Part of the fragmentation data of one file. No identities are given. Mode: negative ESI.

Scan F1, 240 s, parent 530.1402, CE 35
432.1618;100|433.1678;29

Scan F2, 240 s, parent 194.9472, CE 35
97.0389;100

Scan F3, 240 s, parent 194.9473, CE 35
149.0655;11|149.9614;100|150.0114;45|150.0171;55|150.9599;8|151.0669;8|151.1915;19|176.8935;24|176.9259;18|176.9445;11|177.9146;7

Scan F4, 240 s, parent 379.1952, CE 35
113.0321;66|117.0269;6|129.0281;10|157.0261;28|175.0385;28|193.0504;8|201.1290;7|203.1452;45|232.8933;10|243.8646;12|258.8702;10|270.8518;11|303.1706;24|319.1669;100|320.1702;10|343.1693;8|361.1814;88|362.1849;9

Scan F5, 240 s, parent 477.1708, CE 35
193.0497;4|255.0019;13|312.9846;12|325.0034;32|356.9782;94|358.9944;8|378.8305;26|396.1486;16|396.7710;16|397.1522;14|397.8025;100|433.0074;41|434.0103;6|458.9890;31|459.9940;9

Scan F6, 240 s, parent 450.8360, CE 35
330.7966;100|352.7795;28

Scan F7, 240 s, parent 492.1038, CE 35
175.0243;7|394.1348;100|394.7736;9|395.1381;11

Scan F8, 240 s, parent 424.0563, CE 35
247.8385;11|253.0462;100|254.8562;23|271.0569;59|282.0046;11|303.0287;10|312.8307;10|326.0875;31|326.9334;14|337.9097;48|361.7991;31|377.7657;12|378.7603;14|379.0310;19|380.0351;13|405.1406;31|406.7420;31|406.8902;27

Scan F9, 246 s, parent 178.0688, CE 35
134.1112;100|135.0805;7

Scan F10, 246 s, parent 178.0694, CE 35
134.0395;100|135.1195;6

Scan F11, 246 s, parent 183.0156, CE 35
96.9547;100|165.8744;4

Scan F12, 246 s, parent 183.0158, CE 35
96.8952;100

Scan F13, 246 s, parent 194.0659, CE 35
96.9836;100

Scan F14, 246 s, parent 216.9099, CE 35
97.0238;100

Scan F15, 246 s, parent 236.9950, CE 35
96.9693;72|155.0134;15|156.9098;17|157.0292;100|158.0326;7|173.0255;6|193.9168;19

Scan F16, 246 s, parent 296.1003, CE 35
163.9671;100

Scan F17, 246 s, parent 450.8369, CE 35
330.8456;100|352.8011;28

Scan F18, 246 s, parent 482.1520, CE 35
175.0240;5|217.0713;17|261.0611;100|262.0645;6

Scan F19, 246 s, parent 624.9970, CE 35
310.9388;4|462.0020;100|463.0055;11|526.6905;4

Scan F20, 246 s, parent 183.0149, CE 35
96.9691;100

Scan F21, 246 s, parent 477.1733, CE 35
184.0610;13|209.8921;21|237.8871;10|245.8432;7|247.8385;6|250.8458;8|256.0823;64|274.0928;100|275.0961;8|325.9031;52|326.9083;7|327.7947;7|328.8025;5|376.8013;5|378.7984;24|397.7683;12|417.1507;6|435.1612;27

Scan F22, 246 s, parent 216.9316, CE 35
96.8894;100

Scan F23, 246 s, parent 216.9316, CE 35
96.8619;100|96.8675;25

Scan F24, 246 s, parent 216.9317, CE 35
96.8465;100

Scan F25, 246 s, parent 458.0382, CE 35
338.0876;100|339.0909;11

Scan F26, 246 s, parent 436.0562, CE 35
217.0458;9|218.1026;14|232.8739;13|254.8561;23|254.9811;51|255.9838;9|270.8282;20|316.9287;8|337.8464;14|337.9033;17|338.0875;40|338.8331;100|355.0872;34|356.0956;23|388.9966;8|389.9996;8|390.7698;36|418.7926;22

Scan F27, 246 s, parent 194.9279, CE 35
96.9409;100

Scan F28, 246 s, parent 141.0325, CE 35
67.0244;12|69.0402;22|97.0378;100

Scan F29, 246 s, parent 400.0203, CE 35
171.0058;25|245.0429;7|301.9422;14|302.0513;100|302.9478;26|303.0548;10|320.7762;96|321.9321;14|355.9198;5|381.8967;8

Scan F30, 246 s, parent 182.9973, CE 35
96.9417;100

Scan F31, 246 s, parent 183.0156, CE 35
96.9225;100

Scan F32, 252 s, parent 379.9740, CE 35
259.9798;65|282.0006;100

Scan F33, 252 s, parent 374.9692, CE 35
254.9027;100

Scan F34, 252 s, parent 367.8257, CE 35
270.8053;100|287.7889;100

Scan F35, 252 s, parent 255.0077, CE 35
173.0329;23|174.9935;100

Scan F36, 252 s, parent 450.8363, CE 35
330.8209;100|352.8091;26

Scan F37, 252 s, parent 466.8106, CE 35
367.8039;7|368.7674;100|369.7795;7

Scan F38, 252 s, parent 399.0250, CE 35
171.0059;100|218.8851;45|223.0542;8|227.0322;8|245.0430;24|254.8561;33|272.9918;13|288.0548;7|301.9425;29|302.0513;28|306.9991;13|318.7808;31|319.9744;10|321.9320;29|337.9116;7|355.9209;10|380.8912;64|381.8979;16

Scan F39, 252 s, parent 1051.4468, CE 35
469.2017;61|470.2055;7|673.2830;5|716.3288;5|742.3040;5|760.3221;100|761.3256;20|1007.4487;4|1033.4305;15|1034.4336;4

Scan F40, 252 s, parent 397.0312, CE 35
175.0242;20|187.0064;14|218.1027;15|227.9965;12|229.0018;30|248.8463;14|254.8559;100|260.8727;15|276.8208;11|278.0697;11|299.0629;30|315.9215;23|316.9301;29|316.9653;98|329.0873;86|338.0876;51|360.0697;25|379.0219;17

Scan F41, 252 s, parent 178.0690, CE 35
134.0050;100

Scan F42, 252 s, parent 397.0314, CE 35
175.0243;12|218.1030;17|229.0018;13|232.8740;10|251.0783;37|254.8561;100|260.8731;14|276.8210;10|299.0631;14|315.9222;37|316.9294;89|316.9655;9|317.9332;10|324.9021;11|329.0875;81|329.9602;9|336.8912;12|338.0878;10

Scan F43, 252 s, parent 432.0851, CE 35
386.0787;100|387.0817;15

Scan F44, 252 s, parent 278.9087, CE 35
232.9077;100

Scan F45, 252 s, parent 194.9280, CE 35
96.8780;100|96.8829;39

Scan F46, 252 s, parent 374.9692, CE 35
254.9297;100

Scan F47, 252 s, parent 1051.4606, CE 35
469.2150;61|470.2186;8|673.2954;4|716.3411;4|760.3355;100|761.3389;19|1007.4624;4|1033.4438;15|1034.4456;4

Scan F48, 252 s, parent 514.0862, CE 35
175.0244;7|218.1028;5|232.9731;5|246.0074;7|260.8730;6|294.9738;42|338.0524;68|339.0560;5|348.0701;9|352.8240;6|394.1351;100|395.1383;13|416.7554;16|433.8283;9|445.7844;11|486.9714;6

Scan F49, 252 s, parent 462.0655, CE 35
152.9172;11|206.9278;20|223.0542;11|237.0700;7|259.0223;7|310.9388;100|320.1069;12|326.0875;8|328.9495;21|361.0437;43|363.8801;8|364.0969;88|365.0999;10|400.0272;18|416.1172;7|418.0832;9|419.1131;15|444.0822;33

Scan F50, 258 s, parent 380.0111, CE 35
259.9976;66|281.9613;100

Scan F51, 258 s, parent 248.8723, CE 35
168.8693;100

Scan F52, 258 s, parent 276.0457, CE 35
96.9693;5|127.1248;5|134.0501;11|135.0580;4|147.0625;11|196.0802;100|196.9042;15|197.0838;8|215.0224;34|216.9631;12|231.0189;15|233.1769;8|258.0327;5|259.0164;11

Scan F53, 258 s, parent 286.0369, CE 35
218.0489;100|219.0526;6

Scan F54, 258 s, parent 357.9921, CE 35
259.9771;100

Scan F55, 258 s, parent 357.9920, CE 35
259.9914;100

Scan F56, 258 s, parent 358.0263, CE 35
259.9728;100

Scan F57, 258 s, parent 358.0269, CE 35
260.0155;100

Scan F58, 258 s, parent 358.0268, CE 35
260.0059;100

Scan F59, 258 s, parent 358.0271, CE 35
259.9336;100

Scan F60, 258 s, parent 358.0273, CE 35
259.9824;100|260.9617;12
